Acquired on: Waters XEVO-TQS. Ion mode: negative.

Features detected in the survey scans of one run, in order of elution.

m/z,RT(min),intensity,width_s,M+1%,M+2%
213.279,1.84,1.0e6,29,-,-
218.914,1.84,9.5e5,22,-,-
283.139,1.87,1.7e6,24,-,-
169.415,1.87,1.5e6,43,-,-
283.075,1.87,1.1e6,33,-,-
116.903,1.87,1.0e6,10,-,-
229.544,1.87,9.6e5,22,-,-
169.222,1.90,2.4e6,55,-,-
339.229,1.90,2.1e6,29,-,-
135.859,1.90,1.4e6,20,-,-
339.357,1.90,1.3e6,16,-,-
324.630,1.94,1.7e6,45,-,-
255.029,1.94,1.4e6,31,-,-
61.186,1.94,1.4e6,53,-,-
94.617,1.94,1.3e6,20,-,-
172.809,1.94,1.2e6,12,-,-
219.362,1.94,9.0e5,35,-,-
338.781,1.94,8.4e5,20,-,-
212.959,1.94,8.1e5,10,-,-
325.143,1.97,2.8e6,12,-,-
311.312,1.97,1.4e6,71,-,-
195.349,1.97,1.4e6,14,-,-
228.583,1.97,1.4e6,27,-,-
233.194,1.97,1.2e6,24,-,-
272.894,1.97,7.8e5,24,-,-
169.094,2.01,3.5e6,24,-,-
169.158,2.01,2.9e6,41,-,-
219.234,2.01,1.8e6,33,-,-
207.132,2.01,1.7e6,18,-,-
206.555,2.01,1.4e6,12,-,-
60.866,2.01,1.4e6,100,-,-
207.324,2.01,1.3e6,12,-,-
95.257,2.01,1.3e6,63,-,-
229.608,2.01,1.3e6,31,-,-
168.454,2.01,1.3e6,31,-,-
173.001,2.01,1.0e6,24,-,-
283.203,2.01,9.2e5,18,-,-
206.876,2.04,2.0e6,16,-,-
206.940,2.04,1.8e6,18,-,-
207.068,2.04,1.6e6,16,-,-
207.260,2.04,1.6e6,12,-,-
146.425,2.04,1.2e6,39,-,-
206.619,2.04,1.2e6,10,-,-
206.491,2.04,8.1e5,10,-,-
169.030,2.07,3.0e6,24,-,-
325.335,2.07,2.4e6,61,-,-
207.196,2.07,2.0e6,14,-,-
207.004,2.07,1.5e6,27,-,-
255.541,2.07,1.4e6,27,-,-
212.511,2.07,1.3e6,20,-,-
190.931,2.07,1.3e6,24,-,-
296.841,2.07,1.2e6,45,-,-
173.065,2.07,1.2e6,14,-,-
61.763,2.11,4.5e6,73,-,-
168.902,2.11,3.4e6,41,-,-
168.838,2.11,3.1e6,45,-,-
61.443,2.11,2.0e6,18,-,-
206.812,2.11,1.7e6,16,-,-
212.831,2.11,1.6e6,16,-,-
95.193,2.11,1.3e6,14,-,-
61.251,2.11,1.2e6,27,-,-
283.011,2.11,1.0e6,24,-,-
168.774,2.14,3.3e6,51,-,-
169.351,2.14,2.3e6,31,-,-
255.157,2.14,1.9e6,45,-,-
311.248,2.14,1.6e6,37,-,-
173.129,2.14,1.1e6,16,-,-
135.603,2.14,7.2e5,16,-,-
168.518,2.18,2.5e6,39,-,-
296.970,2.18,1.3e6,20,-,-
212.767,2.18,1.2e6,16,-,-
146.745,2.21,3.6e6,16,-,-
254.901,2.21,1.7e6,29,-,-
135.795,2.21,1.3e6,20,-,-
255.093,2.21,1.1e6,14,-,-
228.455,2.24,2.6e6,14,-,-
136.243,2.24,1.8e6,24,-,-
172.680,2.24,1.6e6,22,-,-
212.703,2.24,1.3e6,43,-,-
168.582,2.28,2.5e6,57,-,-
168.710,2.28,2.0e6,45,-,-
324.695,2.28,1.9e6,6,-,-
135.667,2.28,1.8e6,33,-,-
60.994,2.28,1.7e6,73,-,-
94.617,2.31,2.1e6,8,-,-
172.616,2.31,1.6e6,27,-,-
297.162,2.31,8.8e5,39,-,-
849.802,2.31,7.2e5,22,-,-
339.101,2.31,6.9e5,33,-,-
513.955,2.35,4.7e6,10,-,-
514.787,2.35,3.6e6,14,-,-
136.179,2.35,1.8e6,14,-,-
172.937,2.35,1.1e6,22,-,-
514.147,2.38,5.7e6,6,-,-
514.211,2.38,5.3e6,10,-,-
514.531,2.38,4.6e6,8,-,-
514.083,2.38,4.3e6,10,-,-
514.851,2.38,2.9e6,16,-,-
515.171,2.38,1.7e6,10,-,-
212.959,2.38,1.2e6,14,-,-
